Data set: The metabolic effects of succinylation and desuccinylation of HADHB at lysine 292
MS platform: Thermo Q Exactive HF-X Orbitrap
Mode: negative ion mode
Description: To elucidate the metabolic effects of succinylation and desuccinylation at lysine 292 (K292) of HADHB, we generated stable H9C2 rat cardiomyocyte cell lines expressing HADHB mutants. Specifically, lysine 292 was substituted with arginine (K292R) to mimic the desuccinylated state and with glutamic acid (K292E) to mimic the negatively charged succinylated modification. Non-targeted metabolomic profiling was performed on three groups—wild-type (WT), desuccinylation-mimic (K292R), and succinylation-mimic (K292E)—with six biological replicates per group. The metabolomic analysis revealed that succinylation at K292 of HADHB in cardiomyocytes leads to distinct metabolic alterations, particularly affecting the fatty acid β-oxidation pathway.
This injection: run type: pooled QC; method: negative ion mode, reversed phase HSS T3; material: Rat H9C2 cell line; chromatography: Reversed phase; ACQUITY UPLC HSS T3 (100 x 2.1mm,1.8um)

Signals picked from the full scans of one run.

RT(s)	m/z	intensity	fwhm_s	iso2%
455	400.9926	5.7e5	10	-
455	339.2501	5.3e5	22	-
455	372.0662	4.4e5	9	-
456	361.2421	1.9e6	18	-
456	406.2749	8.1e5	5	-
456	415.2608	5.8e5	8	-
456	469.2833	5.2e5	11	-
457	363.2219	2.1e6	11	-
457	375.2568	6.9e5	29	-
457	521.1345	5.4e5	5	-
457	454.9782	4.9e5	23	-
458	285.2427	2.5e6	8	-
458	337.2028	1.3e6	3	-
458	609.5094	1.3e6	5	-
458	397.2247	1.0e6	8	-
458	764.5296	5.9e5	7	-
458	583.4925	5.2e5	10	-
458	329.2291	4.5e5	5	-
458	571.4929	4.7e6	5	-
458	559.4902	3.8e6	5	-
458	295.2279	3.7e6	4	-
458	766.5433	1.7e6	6	-
458	700.5316	1.5e6	9	-
458	720.4947	1.3e6	8	-
458	391.2683	8.9e5	7	-
458	764.5186	7.7e5	6	-
458	790.5362	7.3e5	5	-
458	229.2029	6.8e5	7	-
458	744.5521	5.7e5	8	-
458	760.5184	5.2e5	21	-
458	593.3060	5.2e5	12	-
458	698.5157	5.1e5	13	-
458	725.5246	4.4e5	11	-
459	135.0298	1.6e6	5	-
459	557.4777	1.4e6	5	-
459	776.5526	1.3e6	10	-
459	112.0505	1.3e6	7	-
459	179.0556	8.1e5	6	-
459	760.5297	6.7e5	8	-
459	118.0500	6.0e5	5	-
459	157.0860	6.0e5	17	-
459	740.5227	5.0e5	7	-
459	794.5001	4.5e5	19	-
460	311.2585	4.2e6	4	-
460	428.2819	1.1e6	4	-
460	344.2431	1.0e6	8	-
460	333.2289	8.1e5	4	-
460	354.3014	6.7e5	5	-
460	381.2481	6.4e5	15	-
460	392.1935	6.3e5	13	-
460	404.0119	4.6e5	5	-
461	90.0086	4.3e6	4	-
461	323.2581	3.7e6	4	-
461	279.2686	1.8e6	4	-
461	146.0543	9.5e5	5	-
461	89.0135	9.5e5	6	-
461	108.0193	8.8e5	5	-
461	182.0457	7.2e5	9	-
461	355.2632	6.7e5	3	-
461	284.2679	5.3e5	7	-
461	132.0191	5.0e5	10	-
461	157.0511	4.1e6	3	-
461	172.0618	3.2e6	3	-
461	116.0241	2.3e6	4	-
461	213.0889	1.9e6	3	-
461	91.0292	1.6e6	5	-
461	163.0615	1.4e6	8	-
461	202.0727	5.1e5	11	-
462	299.2580	3.4e6	5	-
462	221.1029	1.3e6	5	-
462	521.0833	1.1e6	4	-
463	325.2735	4.7e6	4	-
463	399.2682	3.6e6	5	9
463	431.0477	2.5e6	7	-
463	379.1983	1.8e6	11	-
463	375.1844	1.4e6	4	-
463	411.1500	1.1e6	4	-
463	433.0461	9.0e5	8	-
463	419.0212	7.8e5	9	-
463	430.0526	7.4e5	6	-
463	523.0747	7.0e5	5	-
463	522.0812	6.7e5	3	-
463	421.0189	4.7e5	14	-
464	89.0234	6.2e6	11	-
464	415.3065	5.2e6	5	-
464	391.2634	1.9e6	4	29
464	310.2208	1.8e6	5	-
464	341.2698	1.6e6	14	-
464	384.3114	1.4e6	5	-
464	443.0647	7.5e5	12	-
464	441.0685	5.1e5	6	-
464	445.0632	4.9e5	7	-
464	271.2094	6.3e5	13	-
464	818.5824	4.7e5	4	-
464	188.0567	4.4e5	8	-
465	157.0512	5.9e6	3	-
465	133.0508	5.4e6	3	-
465	172.0619	4.0e6	3	-
465	186.0773	3.9e6	3	-
465	147.0666	3.8e6	4	-
